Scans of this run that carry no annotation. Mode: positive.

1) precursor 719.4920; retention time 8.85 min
115.073 (2), 158.966 (7), 184.888 (3), 207.149 (2), 226.953 (2), 235.168 (2), 261.109 (2), 264.125 (2), 264.200 (3), 299.010 (2), 306.280 (4), 320.862 (4), 359.871 (2), 378.834 (2), 385.859 (2), 438.319 (4), 441.306 (2), 444.695 (2), 446.726 (2), 456.844 (3), 589.373 (4), 646.318 (2), 650.772 (2), 669.442 (3), 698.440 (3), 699.987 (2), 702.477 (3), 704.456 (2), 716.558 (2), 717.508 (7), 719.494 (100)

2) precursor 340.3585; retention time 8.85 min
95.077 (4), 102.088 (3), 105.034 (3), 114.088 (3), 116.110 (3), 127.135 (5), 209.167 (4), 271.065 (5), 298.986 (4), 308.056 (5), 338.110 (37), 338.341 (7), 340.358 (100)

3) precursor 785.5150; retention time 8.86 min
87.045 (4), 99.080 (1), 200.125 (1), 203.126 (1), 204.133 (1), 226.954 (1), 229.144 (1), 252.871 (1), 258.161 (1), 299.144 (1), 346.791 (1), 589.357 (1), 601.394 (1), 654.406 (1), 704.476 (1), 733.488 (1), 733.997 (1), 757.008 (1), 762.520 (5), 763.022 (4), 763.516 (3), 764.184 (1), 764.533 (1), 765.489 (1), 783.042 (8), 783.179 (1), 783.281 (1), 783.539 (8), 785.517 (100)

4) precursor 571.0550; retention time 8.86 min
79.066 (2), 81.032 (2), 105.072 (2), 117.091 (2), 157.127 (3), 158.964 (3), 186.131 (2), 200.953 (2), 226.950 (2), 229.150 (1), 252.878 (2), 261.111 (2), 286.836 (1), 305.870 (3), 351.213 (2), 365.137 (4), 389.253 (2), 421.754 (2), 504.325 (2), 533.167 (2), 563.384 (1), 568.368 (2), 568.560 (2), 569.329 (2), 571.055 (100)

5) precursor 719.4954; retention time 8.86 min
99.070 (2), 157.120 (2), 158.961 (2), 184.889 (5), 186.125 (2), 198.918 (2), 226.954 (3), 235.167 (2), 284.815 (2), 306.282 (3), 307.287 (2), 308.295 (2), 346.791 (2), 369.019 (2), 399.236 (2), 430.909 (3), 447.911 (3), 487.168 (2), 514.799 (2), 594.924 (2), 602.478 (2), 633.435 (2), 693.796 (2), 699.037 (2), 699.505 (2), 716.394 (2), 716.753 (3), 717.011 (7), 717.518 (9), 719.495 (100)

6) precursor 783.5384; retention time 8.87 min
87.045 (40), 197.117 (8), 226.954 (8), 457.291 (11), 476.297 (8), 515.325 (8), 530.343 (9), 701.274 (8), 710.479 (8), 712.538 (8), 733.492 (16), 733.993 (20), 734.494 (17), 734.972 (9), 739.495 (11), 740.005 (12), 762.509 (74), 763.024 (54), 763.508 (36), 763.845 (15), 764.035 (24), 764.174 (9), 764.523 (11), 765.188 (11), 779.433 (11), 779.510 (24), 779.561 (10), 780.532 (15), 781.489 (14), 781.548 (15), 783.539 (100)

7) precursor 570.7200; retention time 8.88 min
81.030 (2), 115.071 (1), 117.089 (2), 175.135 (2), 215.140 (1), 226.949 (1), 233.179 (2), 244.159 (2), 284.815 (1), 300.294 (1), 305.867 (1), 313.193 (1), 362.925 (1), 365.131 (1), 389.256 (1), 409.273 (1), 431.916 (1), 448.298 (1), 505.332 (1), 563.381 (2), 564.391 (1), 566.607 (1), 567.354 (1), 568.570 (1), 570.720 (100)

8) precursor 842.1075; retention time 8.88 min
117.090 (25), 158.965 (14), 175.130 (11), 186.128 (21), 213.112 (14), 226.953 (28), 362.929 (11), 445.278 (14), 447.290 (26), 447.813 (11), 489.320 (10), 503.326 (18), 505.336 (14), 563.374 (18), 621.420 (22), 622.431 (11), 737.507 (16), 795.537 (20), 807.524 (10), 839.068 (14), 839.548 (16), 840.530 (10), 842.109 (100)

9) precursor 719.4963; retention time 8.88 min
117.093 (2), 157.119 (1), 177.117 (2), 184.888 (5), 206.140 (1), 218.924 (2), 226.953 (6), 235.160 (3), 275.156 (1), 296.194 (2), 305.156 (1), 306.281 (4), 311.831 (1), 322.232 (2), 379.261 (1), 430.912 (2), 450.277 (1), 595.023 (1), 627.803 (1), 648.766 (1), 660.380 (2), 683.417 (1), 698.462 (2), 715.456 (1), 715.496 (3), 716.444 (2), 717.023 (5), 717.182 (1), 717.473 (2), 717.512 (4), 719.497 (100)

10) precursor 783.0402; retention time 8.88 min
87.044 (57), 184.066 (11), 184.892 (12), 226.950 (14), 269.020 (10), 276.936 (9), 341.196 (17), 342.199 (10), 357.195 (9), 681.468 (10), 712.307 (9), 732.095 (10), 734.496 (9), 739.515 (14), 742.496 (15), 757.403 (9), 760.220 (9), 762.515 (49), 763.009 (71), 763.508 (36), 763.854 (10), 764.017 (14), 764.192 (10), 768.195 (9), 779.540 (34), 779.599 (14), 779.665 (11), 780.503 (13), 780.681 (12), 781.216 (9), 781.370 (10), 781.529 (23), 783.037 (100)

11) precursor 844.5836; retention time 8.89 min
389.259 (1), 447.296 (1), 505.333 (1), 563.385 (1), 621.421 (1), 679.458 (1), 737.495 (1), 795.548 (1), 841.228 (1), 841.580 (1), 841.910 (1), 842.108 (5), 842.608 (6), 844.584 (100)

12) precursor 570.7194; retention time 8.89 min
99.083 (1), 117.095 (1), 157.108 (1), 184.890 (1), 186.122 (1), 213.116 (1), 244.168 (1), 380.748 (1), 389.254 (1), 429.281 (1), 563.373 (1), 570.721 (100)

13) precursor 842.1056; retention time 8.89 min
115.077 (11), 117.091 (21), 175.134 (18), 226.952 (12), 233.179 (9), 273.183 (14), 302.212 (13), 313.198 (10), 331.209 (9), 371.245 (8), 389.254 (10), 418.294 (8), 447.299 (26), 505.331 (14), 506.341 (10), 563.386 (15), 564.372 (14), 621.420 (35), 679.465 (29), 737.501 (12), 795.542 (21), 796.553 (8), 822.908 (8), 833.593 (7), 838.531 (8), 838.572 (11), 839.627 (7), 840.125 (9), 842.107 (100)

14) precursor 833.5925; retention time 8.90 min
99.081 (64), 117.091 (100), 157.124 (37), 175.134 (74), 186.125 (52), 215.147 (95), 226.952 (44), 233.174 (59), 244.167 (60), 273.189 (91), 273.694 (35), 291.222 (30), 302.210 (56), 302.710 (34), 331.228 (32), 360.251 (38), 360.754 (31), 362.926 (24), 389.254 (52), 418.293 (54), 445.271 (24), 447.298 (68), 498.901 (24), 505.338 (73), 561.357 (33), 563.378 (79), 621.423 (78), 679.469 (56), 680.459 (24), 737.496 (53), 738.504 (25), 795.558 (36), 796.551 (31), 829.558 (53), 830.051 (56), 830.545 (48)

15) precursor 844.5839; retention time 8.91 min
175.133 (1), 389.254 (1), 447.294 (1), 505.338 (1), 563.380 (1), 621.421 (1), 679.461 (1), 737.502 (1), 841.583 (1), 842.109 (5), 842.609 (4), 844.584 (100)

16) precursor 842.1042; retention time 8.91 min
117.092 (31), 226.950 (11), 271.152 (13), 302.207 (12), 313.199 (15), 331.211 (15), 371.243 (13), 387.239 (12), 389.260 (22), 447.295 (39), 503.323 (17), 505.332 (30), 563.382 (32), 564.380 (18), 621.421 (33), 677.438 (11), 679.462 (28), 680.471 (21), 737.505 (21), 795.548 (18), 834.100 (11), 839.257 (12), 839.581 (13), 842.106 (100)

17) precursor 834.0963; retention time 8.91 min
81.030 (31), 87.044 (50), 99.080 (29), 101.096 (49), 115.077 (44), 117.092 (76), 157.105 (33), 175.132 (93), 186.126 (52), 215.147 (67), 226.949 (38), 233.174 (53), 244.167 (62), 255.154 (29), 273.189 (62), 291.220 (33), 302.213 (46), 331.224 (47), 331.729 (23), 360.253 (26), 389.262 (68), 447.292 (100), 505.341 (74), 561.359 (24), 563.381 (58), 564.412 (24), 621.424 (52), 677.443 (24), 679.459 (50), 680.468 (45), 737.505 (55), 738.504 (34), 795.555 (31), 830.065 (52), 830.558 (35), 831.057 (23)

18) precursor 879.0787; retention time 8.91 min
158.960 (3), 184.887 (2), 226.954 (3), 447.295 (2), 843.581 (5), 844.003 (2), 844.076 (10), 844.586 (100), 844.859 (2), 845.085 (100), 845.587 (47), 846.099 (24), 846.594 (6), 847.093 (4), 875.080 (2), 875.579 (2), 877.538 (3), 879.077 (4)

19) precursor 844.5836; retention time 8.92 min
117.092 (1), 389.255 (1), 447.293 (1), 505.338 (1), 563.379 (1), 621.420 (1), 679.461 (1), 737.507 (1), 795.547 (1), 841.592 (1), 842.107 (5), 842.607 (5), 844.584 (100)

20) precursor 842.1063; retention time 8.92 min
175.134 (15), 213.112 (14), 226.954 (11), 233.175 (8), 273.174 (9), 331.214 (12), 389.252 (27), 429.283 (8), 447.293 (32), 448.301 (9), 503.322 (10), 505.332 (34), 563.381 (31), 564.378 (12), 621.421 (28), 622.426 (13), 677.447 (14), 679.459 (22), 737.508 (25), 738.512 (11), 795.541 (16), 834.103 (15), 834.610 (9), 839.562 (11), 842.110 (100)

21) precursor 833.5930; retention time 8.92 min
81.032 (23), 99.081 (28), 101.095 (34), 115.076 (28), 117.090 (81), 157.104 (20), 157.120 (27), 175.134 (46), 186.125 (59), 206.145 (19), 215.146 (59), 226.952 (34), 233.174 (25), 244.169 (56), 273.186 (66), 302.210 (63), 302.713 (25), 313.199 (17), 331.229 (42), 331.731 (19), 360.248 (18), 389.248 (39), 447.290 (29), 505.334 (45), 563.382 (67), 564.377 (25), 565.381 (18), 621.420 (43), 679.459 (53), 737.501 (42), 795.547 (21), 796.537 (18), 829.563 (64), 830.060 (100), 830.559 (77), 831.067 (31)

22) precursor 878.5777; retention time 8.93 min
445.290 (2), 843.574 (9), 844.082 (6), 844.587 (100), 845.087 (90), 845.583 (45), 846.028 (2), 846.087 (25), 846.590 (5), 847.086 (3)

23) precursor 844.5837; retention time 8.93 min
447.295 (1), 563.376 (1), 621.420 (1), 679.459 (1), 737.499 (1), 841.591 (1), 842.105 (5), 842.607 (4), 844.584 (100)

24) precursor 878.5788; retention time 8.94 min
200.952 (2), 226.949 (4), 843.577 (9), 844.080 (10), 844.452 (3), 844.584 (100), 844.970 (3), 845.086 (91), 845.588 (46), 846.092 (22), 846.588 (5), 847.093 (3)

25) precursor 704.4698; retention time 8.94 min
158.964 (3), 159.971 (2), 200.956 (3), 206.140 (4), 216.915 (3), 226.950 (8), 232.137 (2), 253.885 (2), 264.189 (4), 293.204 (4), 322.156 (2), 362.927 (4), 365.132 (11), 370.231 (2), 376.224 (2), 378.821 (2), 430.913 (8), 431.916 (4), 566.887 (2), 609.408 (2), 623.386 (2), 631.442 (2), 681.471 (10), 681.981 (2), 701.158 (3), 701.383 (2), 701.498 (4), 701.988 (14), 702.308 (2), 702.497 (15), 702.585 (2), 702.963 (3), 704.470 (100)

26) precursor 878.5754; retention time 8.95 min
843.575 (9), 844.075 (9), 844.583 (100), 845.087 (92), 845.588 (47), 846.094 (19), 846.581 (5), 874.605 (2)

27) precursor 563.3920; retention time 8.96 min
81.032 (13), 117.091 (13), 158.964 (14), 186.125 (19), 197.118 (9), 226.957 (12), 233.175 (7), 244.164 (9), 247.834 (19), 249.157 (7), 267.175 (9), 273.187 (9), 281.297 (10), 282.282 (76), 283.284 (10), 299.306 (13), 309.328 (17), 310.311 (100), 311.318 (16), 327.339 (17), 331.213 (7), 351.227 (8), 362.925 (8), 380.242 (9), 409.272 (10), 430.914 (8), 438.294 (9), 447.295 (15), 467.305 (13), 496.839 (7), 505.337 (11), 560.383 (7), 560.700 (29), 561.327 (34), 561.363 (27), 561.416 (13)

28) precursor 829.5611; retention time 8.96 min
81.032 (4), 87.046 (4), 99.082 (6), 115.073 (3), 117.092 (6), 157.122 (5), 159.137 (3), 175.133 (9), 186.124 (8), 215.148 (7), 226.952 (4), 233.174 (3), 244.166 (10), 255.156 (3), 273.187 (8), 302.207 (9), 331.225 (4), 389.255 (5), 445.276 (3), 447.293 (5), 505.345 (4), 506.336 (4), 563.369 (5), 564.384 (2), 621.424 (6), 679.458 (3), 680.473 (4), 737.497 (4), 778.541 (3), 795.543 (5), 796.541 (4), 806.562 (8), 807.062 (4), 827.087 (6), 827.584 (5), 829.560 (100)

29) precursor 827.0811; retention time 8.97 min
99.083 (12), 115.076 (23), 117.090 (35), 157.120 (13), 175.136 (22), 184.889 (17), 204.151 (16), 226.950 (39), 255.156 (12), 352.803 (19), 362.935 (18), 389.256 (23), 445.276 (15), 505.332 (20), 559.340 (15), 588.553 (15), 621.412 (26), 737.504 (24), 777.539 (30), 778.037 (27), 778.530 (19), 793.542 (14), 796.559 (14), 805.555 (15), 806.042 (12), 806.553 (73), 807.055 (49), 807.557 (45), 822.923 (22), 823.042 (21), 823.239 (43), 823.553 (100), 824.056 (29), 824.579 (18), 825.068 (20), 827.078 (38)

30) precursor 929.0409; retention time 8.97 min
175.034 (3), 180.152 (3), 226.951 (10), 320.865 (4), 365.134 (8), 390.259 (3), 420.269 (3), 420.876 (3), 587.549 (61), 588.556 (24), 589.562 (3), 597.891 (3), 617.446 (3), 624.852 (3), 692.826 (4), 755.452 (3), 839.838 (3), 843.085 (4), 843.580 (11), 844.078 (12), 844.425 (3), 844.481 (3), 844.582 (100), 845.088 (92), 845.586 (58), 845.846 (4), 846.007 (3), 846.089 (16), 846.575 (4), 846.620 (5), 894.588 (3), 908.620 (4), 912.639 (3), 925.016 (5), 925.139 (6), 926.673 (3)

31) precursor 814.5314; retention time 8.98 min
87.043 (5), 132.935 (1), 200.124 (3), 226.951 (2), 245.789 (2), 249.159 (2), 258.163 (2), 303.218 (1), 336.931 (1), 337.101 (1), 389.269 (1), 564.102 (1), 587.558 (2), 597.316 (1), 661.484 (2), 739.514 (2), 762.524 (2), 763.010 (3), 763.500 (2), 779.878 (2), 791.529 (4), 792.045 (6), 792.537 (2), 792.595 (1), 793.027 (2), 796.555 (1), 810.534 (1), 810.590 (2), 812.064 (7), 812.565 (11), 814.536 (100)

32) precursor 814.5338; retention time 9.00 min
87.043 (6), 158.960 (1), 184.890 (1), 200.122 (3), 203.131 (1), 206.144 (1), 215.142 (1), 226.951 (2), 229.141 (1), 258.166 (1), 473.272 (1), 559.856 (1), 567.863 (1), 737.501 (1), 747.485 (1), 762.511 (1), 763.020 (1), 763.517 (1), 763.624 (1), 765.503 (1), 784.905 (1), 785.509 (2), 791.536 (5), 792.041 (5), 792.538 (3), 792.997 (1), 793.037 (1), 793.082 (1), 795.540 (1), 811.622 (1), 812.059 (7), 812.559 (10), 812.635 (1), 812.984 (1), 814.536 (100)

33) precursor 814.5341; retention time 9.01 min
81.032 (1), 87.045 (4), 101.095 (1), 115.073 (1), 117.092 (1), 145.089 (1), 157.117 (1), 200.124 (1), 203.123 (1), 206.137 (1), 233.175 (1), 337.107 (1), 345.234 (1), 362.931 (1), 371.248 (1), 417.245 (1), 473.276 (1), 647.383 (1), 763.025 (1), 763.513 (1), 764.009 (1), 764.501 (1), 768.534 (1), 769.040 (1), 786.012 (1), 791.536 (7), 792.032 (5), 792.534 (3), 793.539 (1), 811.657 (1), 811.975 (1), 812.059 (12), 812.504 (2), 812.559 (13), 812.653 (1), 814.537 (100)

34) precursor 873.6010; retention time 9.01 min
117.092 (2), 173.064 (2), 226.951 (9), 269.182 (2), 302.206 (2), 313.206 (2), 340.229 (3), 362.915 (2), 388.916 (2), 420.884 (2), 447.289 (2), 505.335 (3), 563.367 (2), 566.896 (3), 593.275 (4), 661.450 (2), 679.457 (2), 714.001 (2), 779.172 (2), 785.995 (2), 800.852 (2), 810.336 (2), 822.555 (2), 836.542 (2), 843.524 (2), 843.574 (4), 844.581 (43), 845.089 (29), 845.519 (3), 845.590 (11), 846.078 (4), 870.569 (3), 870.622 (3), 871.125 (7), 871.619 (4), 873.604 (100)

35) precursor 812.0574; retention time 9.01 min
81.030 (18), 87.044 (57), 115.074 (12), 150.124 (13), 158.964 (13), 175.133 (15), 184.889 (10), 203.130 (11), 218.920 (9), 249.158 (14), 315.109 (11), 325.214 (12), 337.102 (17), 352.809 (10), 362.930 (11), 365.128 (12), 415.234 (10), 429.268 (11), 587.558 (11), 647.393 (14), 727.478 (17), 762.514 (18), 763.018 (13), 763.859 (10), 768.525 (15), 769.025 (10), 791.534 (88), 792.033 (44), 792.531 (37), 793.043 (21), 793.546 (12), 808.040 (23), 808.519 (12), 809.541 (23), 809.596 (15), 812.059 (100)

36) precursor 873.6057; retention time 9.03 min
145.088 (1), 158.961 (2), 175.134 (1), 184.889 (2), 226.952 (6), 358.274 (1), 362.924 (1), 430.915 (2), 446.206 (1), 533.259 (1), 534.259 (1), 563.358 (1), 564.389 (2), 593.270 (4), 737.497 (1), 759.147 (1), 795.542 (1), 796.553 (1), 814.642 (1), 843.573 (3), 844.087 (2), 844.582 (15), 845.077 (12), 845.591 (3), 854.594 (1), 860.576 (1), 869.597 (2), 869.681 (2), 870.115 (2), 870.597 (1), 870.934 (1), 871.130 (4), 871.581 (8), 871.649 (6), 873.605 (100)

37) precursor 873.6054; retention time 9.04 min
117.092 (1), 158.966 (1), 184.888 (1), 215.150 (1), 226.949 (2), 389.257 (1), 430.901 (1), 447.290 (1), 498.906 (1), 560.525 (1), 563.371 (1), 566.888 (1), 593.279 (1), 679.467 (1), 737.509 (1), 738.518 (1), 795.545 (1), 814.549 (1), 844.084 (1), 844.582 (4), 845.019 (1), 845.082 (3), 845.595 (1), 852.023 (1), 869.576 (1), 870.614 (1), 870.770 (1), 871.128 (5), 871.568 (3), 871.627 (5), 871.715 (1), 872.074 (1), 873.606 (100)

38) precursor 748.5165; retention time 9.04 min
87.041 (4), 99.087 (3), 117.090 (5), 203.140 (3), 226.946 (5), 233.172 (2), 300.799 (2), 329.204 (2), 381.254 (2), 390.193 (3), 438.197 (2), 465.838 (2), 667.031 (2), 670.463 (3), 690.358 (2), 699.694 (2), 727.148 (2), 727.511 (3), 728.174 (2), 744.865 (5), 745.176 (4), 745.415 (4), 745.469 (2), 745.526 (7), 745.848 (5), 746.038 (3), 746.193 (4), 746.528 (6), 746.604 (3), 748.519 (100)

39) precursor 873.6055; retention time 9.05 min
117.093 (1), 157.124 (1), 175.131 (1), 226.954 (1), 389.253 (1), 430.914 (1), 447.301 (1), 503.322 (1), 505.334 (1), 593.277 (1), 621.417 (1), 679.471 (1), 680.459 (1), 777.543 (1), 795.548 (1), 796.555 (1), 844.588 (1), 845.091 (2), 863.120 (1), 870.112 (1), 870.601 (1), 871.133 (5), 871.625 (6), 873.606 (100)

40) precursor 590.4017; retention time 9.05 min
184.889 (2), 186.124 (2), 252.880 (3), 587.550 (97), 588.414 (3), 588.554 (43), 588.886 (2), 590.404 (100)

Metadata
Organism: Homo sapiens
Acquired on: maXis
Material: feces
Project: Danone fermentation study
Accession: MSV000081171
